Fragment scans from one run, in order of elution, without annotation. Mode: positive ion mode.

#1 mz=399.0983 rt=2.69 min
**>33%** 84.0158 116.0314
**8-33%** 86.0672 101.0369 120.0406 126.0117 169.0770 197.0632 217.0605 227.0264 245.0465 294.0842 342.0658
**<8%** 98.0263

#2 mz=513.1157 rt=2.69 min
**>33%** 245.0320
**8-33%** 84.0156 120.0401 171.0921 195.0472 199.0773 217.0607 246.0352 342.0674 455.1127
**<8%** 86.0674 126.0125 167.0617 292.0697

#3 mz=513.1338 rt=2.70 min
**>33%** 245.0410
**8-33%** 84.0185 86.0703 120.0443 126.0171 171.0980 195.0549 199.0847 217.0686 227.0346 246.0437 342.0798 344.0790 455.1308

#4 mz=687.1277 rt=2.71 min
**>33%** 229.0863
**8-33%** 120.0448 167.0316 185.0369 212.0394 217.0173 218.0269 230.0892 288.0335 331.0765 440.1185 534.0583 684.1663 685.1638

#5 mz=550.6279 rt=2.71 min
**>33%** 230.0446
**8-33%** 136.0347 155.0348 183.0948 213.0242 217.0683 231.0462 235.0731 245.0550 337.1230 365.1092
**<8%** 120.0452 127.0481 263.0602

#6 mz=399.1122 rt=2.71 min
**>33%** 84.0185 86.0700 116.0349 120.0447 227.0341
**8-33%** 98.0300 101.0400 126.0167 169.0820 195.0530 197.0700 217.0705 219.0839 342.0818

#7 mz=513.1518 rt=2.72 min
**>33%** 118.0548 120.0489 169.0890 197.0767 199.0553 217.0764 227.0428 245.0544 342.0931 344.0912
**8-33%** 84.0219 195.0617 229.0577 455.1451

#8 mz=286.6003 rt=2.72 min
**>33%** 86.0737 120.0491 197.0770
**8-33%** 98.0333 126.0207 132.0679 169.0891 195.0609 207.0763 217.0760
**<8%** 87.0763 121.0528 167.0747 180.0529

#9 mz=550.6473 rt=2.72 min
**>33%** 230.0532
**8-33%** 116.0393 136.0396 155.0409 183.1000 213.0302 217.0766 231.0537 235.0808 245.0647 263.0698 326.1221 337.1347 365.1221

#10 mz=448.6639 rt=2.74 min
**>33%** 116.0438 120.0534 171.1105
**8-33%** 84.0249 86.0765 101.0478 126.0261 195.0687 199.0995 217.0841 227.0503 245.0726 342.1044 427.1738

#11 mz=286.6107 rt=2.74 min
**>33%** 86.0765 120.0527 132.0714 197.0824
**8-33%** 98.0364 126.0260 169.0947 195.0682 198.0856 207.0847 245.0724
**<8%** 116.0445 167.0811 217.0818

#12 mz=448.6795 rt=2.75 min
**>33%** 116.0480 120.0570 171.1157
**8-33%** 84.0275 86.0795 101.0507 126.0306 195.0758 199.1067 217.0922 227.0588 245.0809 342.1169 427.1880

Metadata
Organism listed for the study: Homo sapiens
Mass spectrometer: maXis
Sample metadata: medium: tryptic soy broth; setting: aerobic; strain: Streptococcus sp. ACC21; method: C18 reverse phase, positive ESI, maXis Impact HD; extract: SPE, 100% methanol elution; material: culture supernatant
Project: HMP cultures full set
